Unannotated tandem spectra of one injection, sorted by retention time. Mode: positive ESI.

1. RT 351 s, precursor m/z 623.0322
S >33%: 477.983; 540.001; 623.034
M 8-33%: 195.057; 331.944; 393.957; 413.963; 415.965; 455.980; 475.988; 541.010; 558.011
W <8%: 395.955; 559.023

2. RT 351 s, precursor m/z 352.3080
S >33%: 104.948; 186.965
M 8-33%: 90.043; 195.057; 307.247
W <8%: 105.952; 138.027; 163.008; 184.857; 188.037; 308.248; 352.307

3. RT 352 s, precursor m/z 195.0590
S >33%: 138.029
M 8-33%: 110.028; 123.003; 195.059
W <8%: 83.011; 108.997; 139.031

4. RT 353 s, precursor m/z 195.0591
S >33%: 138.029
M 8-33%: 110.028; 123.002; 195.059
W <8%: 83.011; 108.996; 139.032

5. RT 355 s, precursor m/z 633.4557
S >33%: 633.457
M 8-33%: 304.244; 353.255; 354.253
W <8%: 104.947; 120.948; 160.986; 181.057; 195.062; 228.960; 268.984; 318.216; 631.445; 631.493

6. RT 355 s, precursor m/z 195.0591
S >33%: 138.029
M 8-33%: 110.028; 123.002; 195.059
W <8%: 83.011; 108.997; 139.032

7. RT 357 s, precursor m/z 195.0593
S >33%: 138.029
M 8-33%: 110.028; 123.003; 195.059
W <8%: 83.011; 108.997; 139.032

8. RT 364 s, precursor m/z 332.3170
S >33%: 91.008; 240.245; 332.317
M 8-33%: 241.251
W <8%: 64.983; 92.010; 166.977; 184.859; 188.039

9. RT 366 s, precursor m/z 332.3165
S >33%: 91.007; 240.245; 332.316
M 8-33%: 241.248
W <8%: 58.010; 92.011; 184.861; 242.251

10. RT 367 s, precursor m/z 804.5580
S >33%: 146.946; 621.486; 745.484; 804.558
M 8-33%: 599.504; 600.505; 622.489; 623.494; 746.485; 747.495
W <8%: 86.048; 164.960; 465.232; 601.515

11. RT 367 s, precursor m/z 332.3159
S >33%: 91.008; 240.245; 332.316
M 8-33%: 241.250
W <8%: 92.011; 184.854; 242.251

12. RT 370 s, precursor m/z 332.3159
S >33%: 91.007; 240.245; 332.317
M 8-33%: 92.010; 241.249
W <8%: 107.926; 184.858

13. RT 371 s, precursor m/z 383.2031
S >33%: 134.965; 301.194
M 8-33%: 104.949; 184.859; 195.060; 302.199
W <8%: 94.968; 160.986; 381.146

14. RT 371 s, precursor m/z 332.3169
S >33%: 91.007; 240.246; 332.316
M 8-33%: 184.857; 241.250
W <8%: 92.009; 104.948; 107.924

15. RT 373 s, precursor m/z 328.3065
S >33%: 184.858; 283.245
M 8-33%: 72.030; 90.044; 91.008; 104.950; 240.244; 284.248; 328.309
W <8%: 162.016; 162.964; 285.251; 310.293; 326.359

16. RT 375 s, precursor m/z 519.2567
S >33%: 519.258
M 8-33%: 184.859
W <8%: 104.947; 120.947; 134.966; 186.967; 195.055; 517.351; 517.401; 517.436

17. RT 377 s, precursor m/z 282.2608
S >33%: 88.027; 102.047; 120.946; 152.106; 280.167

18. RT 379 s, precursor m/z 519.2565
S >33%: 519.258
M 8-33%: 184.859
W <8%: 104.950; 186.966; 195.057; 481.237; 517.358

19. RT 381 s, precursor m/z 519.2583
S >33%: 519.257
M 8-33%: 186.965
W <8%: 104.952; 128.915; 134.967; 160.985; 163.005; 184.859; 195.062; 225.854; 346.774; 517.369; 517.434

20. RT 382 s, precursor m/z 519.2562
S >33%: 519.257
M 8-33%: 184.860
W <8%: 104.949; 120.944; 128.912; 160.985; 163.003; 179.037; 185.861; 186.967; 195.060; 251.117

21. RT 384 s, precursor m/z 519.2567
S >33%: 519.256
M 8-33%: 184.859
W <8%: 104.949; 120.948; 134.963; 156.956; 195.064; 242.824; 266.878; 479.260; 517.378; 517.421

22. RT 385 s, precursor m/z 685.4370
S >33%: 685.434
M 8-33%: 519.255
W <8%: 184.858; 195.057; 242.825; 246.933; 266.868; 269.840; 284.790; 346.779; 520.263; 683.433

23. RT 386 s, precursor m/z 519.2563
S >33%: 519.258
M 8-33%: 184.859
W <8%: 104.949; 120.947; 128.914; 160.985; 185.861; 186.964; 195.061; 237.011; 296.887; 517.371; 517.450

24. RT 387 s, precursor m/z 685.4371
S >33%: 685.437
M 8-33%: 184.859; 195.058; 519.260
W <8%: 164.890; 284.793; 346.779; 520.260

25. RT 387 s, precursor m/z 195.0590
S >33%: 138.029
M 8-33%: 110.028; 123.002; 195.059
W <8%: 83.011; 108.996; 139.031

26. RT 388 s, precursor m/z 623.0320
S >33%: 540.003; 623.032
M 8-33%: 184.859; 413.964; 455.978; 475.985; 477.985; 558.013
W <8%: 291.920; 331.942; 351.950; 393.957; 415.965; 541.004

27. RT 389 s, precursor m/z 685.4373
S >33%: 685.438
M 8-33%: 184.858; 519.263
W <8%: 96.001; 104.947; 123.005; 195.059; 196.065; 230.933; 266.877; 284.800; 346.775; 521.256

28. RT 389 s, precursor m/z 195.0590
S >33%: 138.029
M 8-33%: 110.028; 123.002; 195.059
W <8%: 83.011; 108.997; 139.032

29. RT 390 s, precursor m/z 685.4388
S >33%: 685.437
M 8-33%: 184.858; 519.255
W <8%: 120.944; 140.031; 162.874; 176.035; 185.859; 195.059; 284.797; 324.884; 346.777; 520.264

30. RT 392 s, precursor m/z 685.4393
S >33%: 685.439
M 8-33%: 519.258
W <8%: 184.858; 195.059; 269.845; 284.794; 290.892; 344.788; 520.261

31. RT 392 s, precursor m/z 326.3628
S >33%: 326.363
M 8-33%: 184.860; 186.192
W <8%: 104.951; 160.986; 162.020; 162.964; 175.002; 182.864; 184.174; 187.195; 247.116; 283.242

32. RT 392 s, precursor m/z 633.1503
S >33%: 633.152
M 8-33%: 137.022; 184.857; 195.060; 329.226; 346.773; 493.370
W <8%: 209.916; 284.805; 284.989; 285.794; 299.044; 358.053; 469.364

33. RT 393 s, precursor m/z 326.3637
S >33%: 326.364
M 8-33%: 184.858; 186.192
W <8%: 134.965; 160.987; 162.963; 182.865; 184.174; 185.856; 186.858; 187.194; 283.246

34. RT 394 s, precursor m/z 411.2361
S >33%: 329.228
M 8-33%: 104.950; 184.857; 185.863; 195.063; 330.232; 409.207
W <8%: 162.972; 187.004; 279.135

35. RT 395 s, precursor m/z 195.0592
S >33%: 138.029
M 8-33%: 110.028; 123.002; 195.059
W <8%: 83.011; 108.997; 139.031

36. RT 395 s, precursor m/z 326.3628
S >33%: 326.363
M 8-33%: 186.192
W <8%: 85.052; 104.949; 160.981; 184.175; 184.859; 185.857; 187.196; 283.247

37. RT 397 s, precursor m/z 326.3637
S >33%: 326.364
M 8-33%: 186.191
W <8%: 85.053; 160.986; 184.177; 184.858; 185.860; 187.195; 283.247

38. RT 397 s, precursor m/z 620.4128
S >33%: 620.412
M 8-33%: 540.003
W <8%: 134.966; 166.058; 184.860; 195.063; 284.794; 353.942; 477.981; 558.023; 576.883; 617.426; 617.465; 617.580

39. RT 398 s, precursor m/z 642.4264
S >33%: 642.429
M 8-33%: 195.057; 346.777; 598.395; 598.902; 640.440
W <8%: 134.965; 162.872; 184.864; 322.917; 428.824

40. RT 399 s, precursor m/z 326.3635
S >33%: 326.364
M 8-33%: 186.192
W <8%: 85.052; 160.984; 184.176; 184.860; 187.196; 283.246

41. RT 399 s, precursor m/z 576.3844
S >33%: 576.384
W <8%: 104.948; 184.860; 195.059; 329.231; 346.773; 413.259; 414.263; 495.292; 496.297; 519.250; 532.860; 573.446; 573.542

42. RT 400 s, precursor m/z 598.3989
S >33%: 519.258; 598.397
M 8-33%: 184.858; 520.273
W <8%: 175.004; 195.057; 195.082; 266.876; 302.810; 413.259; 554.360; 554.391; 554.869; 595.288

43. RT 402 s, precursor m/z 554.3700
S >33%: 554.371
M 8-33%: 184.859; 195.058; 413.263; 551.347; 551.628
W <8%: 107.924; 160.987; 196.061; 226.855; 228.960; 284.799; 414.257; 510.341

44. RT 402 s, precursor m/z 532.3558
S >33%: 532.354
M 8-33%: 495.296
W <8%: 104.952; 177.082; 184.858; 185.859; 195.060; 196.064; 284.799; 361.185; 473.323; 488.833; 496.296; 529.419

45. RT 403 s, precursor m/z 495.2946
S >33%: 495.295
M 8-33%: 184.859
W <8%: 104.949; 134.968; 154.933; 160.988; 182.862; 185.859; 186.965; 193.051; 195.059; 267.104; 413.257

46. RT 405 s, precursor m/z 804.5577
S >33%: 146.946; 621.483; 622.491; 745.485; 804.558
M 8-33%: 86.048; 164.960; 599.504; 601.517; 623.500; 624.503; 746.486; 747.493; 748.502

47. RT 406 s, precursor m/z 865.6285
S >33%: 865.631
M 8-33%: 146.947; 195.063; 780.553; 781.561
W <8%: 346.775; 446.709; 597.491; 721.480; 722.480; 782.551; 804.554; 806.589; 807.590

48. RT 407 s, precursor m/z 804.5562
S >33%: 146.946; 621.483; 745.484; 804.558
M 8-33%: 164.959; 184.858; 599.501; 600.500; 601.516; 622.485; 623.502; 746.480; 747.498; 748.503

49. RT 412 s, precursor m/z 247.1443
S >33%: 124.047
M 8-33%: 107.019; 148.052; 165.078; 184.860
W <8%: 80.897; 104.946; 107.924; 189.086; 245.117

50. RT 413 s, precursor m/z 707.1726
S >33%: 707.171
M 8-33%: 184.861; 495.262; 551.329; 607.387
W <8%: 160.004; 200.986; 284.795; 346.771; 552.317; 608.393; 663.458; 705.374; 705.464

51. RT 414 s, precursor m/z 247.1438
S >33%: 124.047; 148.050
M 8-33%: 107.018; 125.050; 165.080; 184.857
W <8%: 131.044; 134.965; 146.065; 186.060; 245.109

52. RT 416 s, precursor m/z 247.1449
S >33%: 124.046
M 8-33%: 107.016; 148.051; 162.966; 165.082; 184.859
W <8%: 82.896; 107.926; 206.109

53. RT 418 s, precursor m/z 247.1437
S >33%: 124.046
M 8-33%: 107.927; 148.051; 162.963; 165.080; 184.859; 185.859
W <8%: 80.899; 80.982; 107.017; 125.050; 149.051; 200.070

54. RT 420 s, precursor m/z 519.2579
S >33%: 519.257
M 8-33%: 184.859
W <8%: 134.966; 154.940; 160.984; 183.028; 186.966; 195.058; 224.987; 237.012; 251.121; 266.874; 517.352; 517.430

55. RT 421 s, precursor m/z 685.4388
S >33%: 685.439
W <8%: 104.949; 134.966; 160.986; 184.860; 197.997; 202.872; 284.793; 346.776; 446.712; 497.260; 519.256; 520.265; 521.410

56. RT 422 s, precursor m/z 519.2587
S >33%: 519.257
M 8-33%: 184.860
W <8%: 104.948; 134.964; 160.984; 182.864; 185.858; 186.964; 200.987; 268.975; 516.439; 517.353; 517.402; 517.454

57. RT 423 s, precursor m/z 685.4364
S >33%: 685.437
W <8%: 104.949; 120.948; 134.965; 156.953; 184.859; 237.008; 284.794; 344.774; 346.775; 421.137; 519.253; 520.260; 683.436

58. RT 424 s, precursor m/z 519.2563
S >33%: 519.255
M 8-33%: 184.858
W <8%: 104.948; 120.944; 128.916; 134.964; 160.985; 186.967; 195.063; 237.009; 323.148; 399.053; 517.365; 517.449

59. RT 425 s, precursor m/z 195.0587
S >33%: 138.028
M 8-33%: 110.028; 123.003; 195.059
W <8%: 83.011; 108.996; 139.032

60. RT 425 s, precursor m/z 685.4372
S >33%: 685.437
W <8%: 120.946; 160.980; 184.860; 185.857; 195.062; 225.050; 266.875; 268.979; 325.145; 346.774; 519.254; 520.263; 683.428

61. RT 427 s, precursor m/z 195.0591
S >33%: 138.029
M 8-33%: 110.029; 123.002; 195.059
W <8%: 68.991; 83.011; 108.997; 111.032; 139.031

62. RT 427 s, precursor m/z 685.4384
S >33%: 685.437
W <8%: 184.859; 185.857; 284.796; 335.206; 346.777; 446.701; 519.255; 520.264; 682.417; 683.422

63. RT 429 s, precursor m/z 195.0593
S >33%: 138.029
M 8-33%: 110.029; 123.002; 195.060
W <8%: 83.011; 108.997; 139.032

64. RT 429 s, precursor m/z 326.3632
S >33%: 326.364
M 8-33%: 184.860; 186.193
W <8%: 80.898; 104.949; 134.965; 160.984; 162.968; 182.863; 184.177; 185.864; 187.195; 267.096; 283.247

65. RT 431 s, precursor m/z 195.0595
S >33%: 138.029
M 8-33%: 110.029; 123.003; 195.059
W <8%: 83.012; 108.997; 139.031

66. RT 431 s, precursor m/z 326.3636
S >33%: 326.364
M 8-33%: 184.860; 186.192
W <8%: 80.898; 104.946; 156.952; 160.986; 184.176; 185.859; 187.197; 197.052; 283.247

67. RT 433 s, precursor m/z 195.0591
S >33%: 138.029
M 8-33%: 110.028; 123.003; 195.059
W <8%: 83.011; 108.997; 139.031

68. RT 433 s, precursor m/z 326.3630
S >33%: 326.363
M 8-33%: 184.858; 186.192
W <8%: 160.984; 162.014; 162.964; 185.861; 186.966; 187.195; 267.081

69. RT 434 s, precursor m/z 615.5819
S >33%: 615.579
M 8-33%: 184.859; 613.565
W <8%: 107.924; 120.948; 134.966; 176.982; 242.826; 266.876; 282.870; 284.796; 311.304; 519.261; 613.494

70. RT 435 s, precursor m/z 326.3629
S >33%: 326.363
M 8-33%: 184.859; 186.191
W <8%: 80.898; 104.949; 160.985; 162.964; 181.052; 184.176; 184.955; 185.858; 187.195; 253.124

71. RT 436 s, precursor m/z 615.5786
S >33%: 615.581
M 8-33%: 184.858; 613.558
W <8%: 132.948; 134.959; 160.985; 185.861; 186.964; 195.057; 266.871; 308.864; 557.493; 613.349; 613.463

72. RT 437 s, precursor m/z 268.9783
S >33%: 104.949
M 8-33%: 107.924; 184.860; 186.966
W <8%: 105.952; 120.945

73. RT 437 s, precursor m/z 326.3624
S >33%: 326.364
M 8-33%: 160.987; 184.859; 186.192
W <8%: 80.899; 85.055; 104.947; 162.964; 181.049; 184.179; 185.862; 186.855; 187.194; 283.247

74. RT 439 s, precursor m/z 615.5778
S >33%: 615.581
M 8-33%: 184.861; 613.559
W <8%: 104.948; 120.947; 134.964; 160.984; 266.874; 337.091; 346.770; 365.063; 557.497; 613.336; 613.507

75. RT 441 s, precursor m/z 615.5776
S >33%: 615.580
M 8-33%: 184.857
W <8%: 104.949; 120.946; 160.983; 185.859; 186.964; 228.963; 284.802; 369.036; 557.491; 613.359; 613.539

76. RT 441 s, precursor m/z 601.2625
S >33%: 519.257; 520.260
M 8-33%: 184.856
W <8%: 104.948; 120.948; 134.965; 156.951; 175.002; 176.030; 237.010; 266.870; 521.270; 599.476; 599.504

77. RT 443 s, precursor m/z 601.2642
S >33%: 519.257; 520.264
M 8-33%: 184.858
W <8%: 104.947; 107.924; 160.983; 186.969; 195.060; 196.963; 284.783; 379.020; 521.271; 579.913; 599.529

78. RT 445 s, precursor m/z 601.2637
S >33%: 519.256; 520.258
M 8-33%: 184.857
W <8%: 104.948; 160.987; 162.966; 259.111; 309.113; 346.763; 521.266; 537.268; 599.416; 599.457; 599.518

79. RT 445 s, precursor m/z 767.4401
S >33%: 685.436; 686.441
M 8-33%: 110.017; 519.253; 687.446
W <8%: 102.084; 107.924; 162.967; 181.053; 184.859; 186.965; 268.980; 346.775; 520.261

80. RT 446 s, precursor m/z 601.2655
S >33%: 519.257; 520.261
M 8-33%: 184.859; 521.263
W <8%: 123.000; 134.966; 156.955; 160.985; 186.967; 237.007; 284.795; 598.490; 599.357; 599.511

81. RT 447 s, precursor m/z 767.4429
S >33%: 685.438; 686.441
M 8-33%: 519.251; 520.261; 687.443
W <8%: 102.086; 104.949; 110.017; 120.947; 184.860; 186.965; 204.036; 703.446; 765.424

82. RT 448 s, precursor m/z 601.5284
S >33%: 519.258; 601.528
M 8-33%: 134.964; 184.857; 520.261
W <8%: 156.953; 175.005; 186.964; 272.951; 284.803; 346.774; 521.267; 599.323; 599.517

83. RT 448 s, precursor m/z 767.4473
S >33%: 685.440; 686.443
M 8-33%: 519.259; 687.445
W <8%: 100.068; 104.949; 110.015; 184.860; 266.875; 439.212; 520.256; 688.432; 765.413; 765.633

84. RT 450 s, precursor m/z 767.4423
S >33%: 685.437; 686.437
M 8-33%: 519.260; 687.443
W <8%: 100.065; 101.069; 102.081; 134.963; 184.860; 266.873; 349.193; 520.253; 587.547; 765.437

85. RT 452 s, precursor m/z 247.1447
S >33%: 124.047
M 8-33%: 148.052; 166.975; 184.858
W <8%: 83.015; 107.018; 107.926; 125.052; 162.963; 165.087; 189.081

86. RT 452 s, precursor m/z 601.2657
S >33%: 519.258
M 8-33%: 186.968; 520.264; 599.503
W <8%: 134.965; 160.985; 184.860; 266.873; 284.791; 337.087; 521.265; 579.924; 599.407; 599.544

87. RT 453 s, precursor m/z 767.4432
S >33%: 685.439; 686.442
M 8-33%: 519.262; 687.449
W <8%: 100.069; 102.084; 104.949; 128.917; 148.987; 162.965; 315.101; 685.373; 765.410; 765.493

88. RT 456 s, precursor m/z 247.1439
S >33%: 124.047
M 8-33%: 125.048; 148.050; 162.963; 165.081; 166.975
W <8%: 80.898; 82.898; 83.012; 104.948; 184.858

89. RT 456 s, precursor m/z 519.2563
S >33%: 519.256
M 8-33%: 184.858
W <8%: 104.949; 120.945; 134.967; 160.985; 162.965; 175.006; 176.035; 186.964; 191.002; 237.010; 517.372; 517.461

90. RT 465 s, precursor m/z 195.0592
S >33%: 138.029
M 8-33%: 110.028; 123.002; 195.059
W <8%: 68.993; 83.012; 108.997; 139.032

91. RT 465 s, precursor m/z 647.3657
S >33%: 647.365
W <8%: 104.947; 134.965; 160.987; 175.007; 184.858; 184.949; 551.316; 585.540; 587.545; 608.420; 609.433; 645.368; 645.541

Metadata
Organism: Pseudomonas fluorescens
Acquired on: impact HD
Material: ground coffee culture extract
Time: day 4
Extract: 50% methanol in water
Title: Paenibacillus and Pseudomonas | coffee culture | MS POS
